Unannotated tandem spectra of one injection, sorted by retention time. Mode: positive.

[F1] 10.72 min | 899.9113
data <- data.frame(mz_values = c(369.3529, 716.6316),
  intensity_values = c(100, 14))

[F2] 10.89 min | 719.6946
data <- data.frame(mz_values = c(369.3518, 370.3550, 383.3672, 397.3836, 398.3867),
  intensity_values = c(10, 11, 10, 67, 100))

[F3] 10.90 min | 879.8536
data <- data.frame(mz_values = c(397.3835, 398.3867, 577.5178, 578.5228, 579.5339, 580.5380, 605.5504, 606.5540, 719.6524),
  intensity_values = c(20, 33, 45, 93, 36, 73, 41, 100, 12))

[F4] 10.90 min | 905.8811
data <- data.frame(mz_values = c(577.5196, 578.5229, 603.5345, 604.5377, 605.5489, 606.5518, 608.5678, 631.5660, 632.5701, 883.7721, 888.8103),
  intensity_values = c(10, 18, 46, 77, 73, 100, 7, 10, 23, 6, 7))

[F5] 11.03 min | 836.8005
data <- data.frame(mz_values = c(184.0725, 369.3503, 370.3546, 397.3825, 398.3852, 537.5252, 549.4923, 563.5392, 565.5533, 577.5190, 580.5348, 591.5665, 619.6085, 695.5726, 695.6526, 819.7839, 836.8067),
  intensity_values = c(19, 12, 10, 44, 65, 85, 9, 100, 23, 19, 19, 12, 5, 20, 35, 20, 73))

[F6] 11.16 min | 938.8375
data <- data.frame(mz_values = c(575.5027, 593.5870, 603.5367, 605.5510, 631.5675, 633.5831, 635.5977, 659.5993, 665.5900, 921.8255, 932.8676, 938.8287),
  intensity_values = c(3, 12, 6, 4, 6, 12, 5, 4, 2, 2, 29, 100))

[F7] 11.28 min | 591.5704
data <- data.frame(mz_values = c(175.1114, 307.1072, 363.1704, 397.3835, 475.3052, 478.3892, 492.4023, 492.4290, 535.3616, 591.5676),
  intensity_values = c(3, 4, 6, 15, 7, 79, 54, 15, 4, 100))

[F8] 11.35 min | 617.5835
data <- data.frame(mz_values = c(57.0698, 143.0151, 329.2110, 399.2848, 413.2907, 427.3047, 515.3485, 515.4144, 532.3372, 532.3929, 532.4332, 532.4570, 558.1641, 617.5845),
  intensity_values = c(2, 8, 15, 2, 4, 2, 7, 51, 6, 5, 13, 3, 3, 100))

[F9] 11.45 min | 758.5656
data <- data.frame(mz_values = c(184.0730, 363.1735, 419.2319, 475.2986, 478.3907, 492.1631, 492.4055, 758.5702),
  intensity_values = c(30, 3, 2, 2, 7, 1, 14, 100))

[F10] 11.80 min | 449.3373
data <- data.frame(mz_values = c(59.0620, 449.3410),
  intensity_values = c(67, 100))

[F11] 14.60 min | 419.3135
data <- data.frame(mz_values = c(71.0868, 85.1020, 149.0233, 167.0353, 209.0817, 250.9790, 275.1648, 293.1754, 332.9664, 358.9579, 359.0913, 376.9620, 384.3284, 419.3112),
  intensity_values = c(10, 5, 94, 4, 4, 4, 11, 11, 6, 9, 10, 12, 6, 100))

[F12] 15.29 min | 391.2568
data <- data.frame(mz_values = c(149.0235, 167.0337, 279.1593),
  intensity_values = c(100, 12, 6))

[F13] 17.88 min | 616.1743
data <- data.frame(mz_values = c(498.1512, 557.1641, 599.4429, 616.1784),
  intensity_values = c(1, 15, 3, 100))

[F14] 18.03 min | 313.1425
data <- data.frame(mz_values = c(91.0540, 149.0235, 177.0820, 205.0837, 237.0858, 237.1195, 237.1689, 295.1969, 313.1432),
  intensity_values = c(34, 100, 5, 17, 8, 12, 18, 7, 22))

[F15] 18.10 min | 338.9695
data <- data.frame(mz_values = c(98.9759, 158.9977, 177.0060, 190.9535, 195.0173, 195.0573, 198.9890, 210.9594, 219.0229, 237.0284, 237.0637, 250.9754, 253.0069, 256.1283, 274.9757, 279.0376, 279.0765, 292.9861, 296.9835, 316.0008, 335.0329, 338.9677),
  intensity_values = c(12, 6, 21, 6, 66, 5, 11, 10, 6, 41, 14, 8, 5, 9, 21, 9, 14, 100, 6, 7, 10, 52))

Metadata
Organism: Mus musculus
Treatment: maternal Western high-fat diet, no BPA
Material: plasma
Time: 10 months
Project: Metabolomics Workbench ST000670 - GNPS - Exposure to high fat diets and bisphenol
